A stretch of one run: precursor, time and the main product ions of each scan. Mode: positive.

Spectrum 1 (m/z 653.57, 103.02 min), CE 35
[201.06, 0.25]; [215.10, 0.37]; [218.95, 0.13]; [327.13, 0.12]; [333.27, 0.15];
[355.15, 0.28]; [369.30, 0.29]; [370.31, 0.15]; [371.30, 0.17]; [383.30, 1.00];
[384.22, 0.35]; [389.44, 0.31]; [401.19, 0.34]; [587.24, 0.17]; [605.13, 0.25];
[623.50, 0.15]; [635.60, 0.15]; [636.63, 0.32]

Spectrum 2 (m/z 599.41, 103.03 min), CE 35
[207.04, 0.21]; [209.17, 0.19]; [221.06, 0.38]; [287.15, 0.17]; [299.24, 0.28];
[371.30, 0.44]; [387.21, 0.14]; [391.40, 0.29]; [419.42, 0.14]; [429.31, 0.17];
[431.35, 0.38]; [443.25, 0.18]; [507.10, 0.14]; [541.41, 0.23]; [549.39, 0.15];
[550.37, 0.15]; [567.26, 0.18]; [581.43, 1.00]

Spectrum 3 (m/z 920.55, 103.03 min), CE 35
[285.34, 0.19]; [333.71, 0.31]; [435.32, 0.19]; [690.69, 0.34]; [721.46, 1.00];
[723.79, 0.42]; [760.82, 0.21]; [794.07, 0.22]; [821.82, 0.20]; [846.54, 0.46];
[858.12, 0.41]; [859.66, 0.20]; [860.69, 0.21]; [885.14, 0.20]; [885.81, 0.87];
[901.34, 0.27]; [903.06, 0.80]; [920.90, 0.34]

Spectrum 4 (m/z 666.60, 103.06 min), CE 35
[272.74, 0.09]; [309.42, 0.12]; [311.20, 0.08]; [474.60, 0.12]; [535.92, 0.09];
[538.21, 0.12]; [585.32, 0.18]; [589.47, 0.12]; [592.93, 0.10]; [599.44, 0.14];
[609.61, 0.10]; [610.54, 0.11]; [617.61, 0.42]; [620.89, 0.08]; [634.34, 0.25];
[635.37, 0.25]; [647.69, 0.80]; [648.58, 1.00]

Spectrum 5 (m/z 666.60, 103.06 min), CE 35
[302.64, 0.11]; [373.33, 0.10]; [413.54, 0.11]; [417.41, 0.09]; [451.41, 0.12];
[467.96, 0.09]; [525.58, 0.09]; [535.37, 0.11]; [565.02, 0.11]; [599.36, 0.09];
[600.26, 0.11]; [603.35, 0.12]; [618.30, 0.27]; [631.58, 0.12]; [634.87, 0.14];
[648.84, 0.59]; [649.57, 1.00]; [650.49, 0.16]

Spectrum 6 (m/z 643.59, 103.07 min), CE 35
[267.25, 0.05]; [308.42, 0.07]; [335.34, 1.00]; [336.40, 0.60]; [337.80, 0.05];
[371.74, 0.09]; [383.05, 0.05]; [446.03, 0.08]; [489.75, 0.07]; [527.26, 0.07];
[569.27, 0.10]; [585.69, 0.06]; [594.15, 0.15]; [608.16, 0.05]; [612.47, 0.06];
[625.52, 0.34]; [626.41, 0.13]; [643.52, 0.11]

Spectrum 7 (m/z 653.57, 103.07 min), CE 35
[187.10, 0.17]; [201.12, 0.44]; [214.97, 0.18]; [229.05, 0.13]; [233.15, 0.16];
[351.06, 0.16]; [355.19, 0.29]; [356.27, 0.16]; [369.26, 0.14]; [371.35, 0.16];
[373.31, 0.15]; [383.29, 1.00]; [384.39, 0.49]; [389.31, 0.15]; [401.23, 0.44];
[605.02, 0.24]; [635.98, 0.48]; [636.82, 0.14]

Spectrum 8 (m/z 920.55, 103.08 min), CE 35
[367.37, 0.16]; [481.41, 0.15]; [491.42, 0.20]; [592.63, 0.16]; [668.63, 0.23];
[721.34, 0.30]; [729.87, 0.12]; [793.58, 0.18]; [825.00, 0.11]; [829.63, 0.15];
[861.55, 0.42]; [870.64, 0.21]; [873.40, 0.19]; [883.57, 0.18]; [885.29, 1.00];
[889.53, 0.25]; [901.70, 0.18]; [920.88, 0.55]

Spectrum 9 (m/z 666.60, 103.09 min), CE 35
[287.19, 0.23]; [311.39, 0.21]; [353.07, 0.23]; [389.21, 0.36]; [437.26, 0.20];
[535.22, 0.16]; [565.11, 0.28]; [577.79, 0.25]; [582.47, 0.17]; [600.61, 0.21];
[603.73, 0.40]; [604.51, 0.16]; [607.43, 0.23]; [618.27, 0.66]; [635.06, 0.26];
[639.71, 0.16]; [648.74, 1.00]; [649.63, 0.61]

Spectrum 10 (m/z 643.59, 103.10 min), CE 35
[301.08, 0.04]; [308.35, 0.06]; [327.26, 0.08]; [333.36, 0.07]; [335.40, 1.00];
[336.40, 0.39]; [348.92, 0.04]; [354.96, 0.04]; [416.26, 0.05]; [489.26, 0.06];
[495.38, 0.04]; [567.31, 0.05]; [573.04, 0.04]; [583.30, 0.07]; [585.44, 0.07];
[594.38, 0.08]; [625.11, 0.18]; [625.84, 0.14]

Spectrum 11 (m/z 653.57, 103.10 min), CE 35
[187.02, 0.14]; [201.00, 0.35]; [215.12, 0.14]; [218.98, 0.13]; [333.29, 0.19];
[355.21, 0.20]; [369.27, 0.19]; [383.33, 1.00]; [384.32, 0.28]; [389.31, 0.10];
[401.16, 0.39]; [402.24, 0.14]; [587.43, 0.14]; [605.30, 0.15]; [622.96, 0.11];
[635.62, 0.16]; [636.52, 0.26]; [637.59, 0.16]

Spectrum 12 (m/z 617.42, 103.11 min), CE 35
[221.11, 0.14]; [224.89, 0.09]; [233.18, 0.10]; [299.15, 0.08]; [308.26, 0.09];
[309.44, 0.12]; [311.45, 0.08]; [327.06, 0.07]; [335.37, 0.16]; [336.59, 0.09];
[357.26, 0.08]; [431.28, 0.07]; [525.46, 0.31]; [543.34, 0.07]; [567.69, 0.08];
[581.39, 0.14]; [599.32, 1.00]; [600.44, 0.12]

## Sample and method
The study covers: Daucus carota, Capsicum annuum, Malus pumila, Brassica oleracea var. italica
MS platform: LTQ-FT (Thermo Fisher Scientific)
Run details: tissue: fruit; isolate: KDRI2022_SE62_KP009; organism: Capsicum annuum
Data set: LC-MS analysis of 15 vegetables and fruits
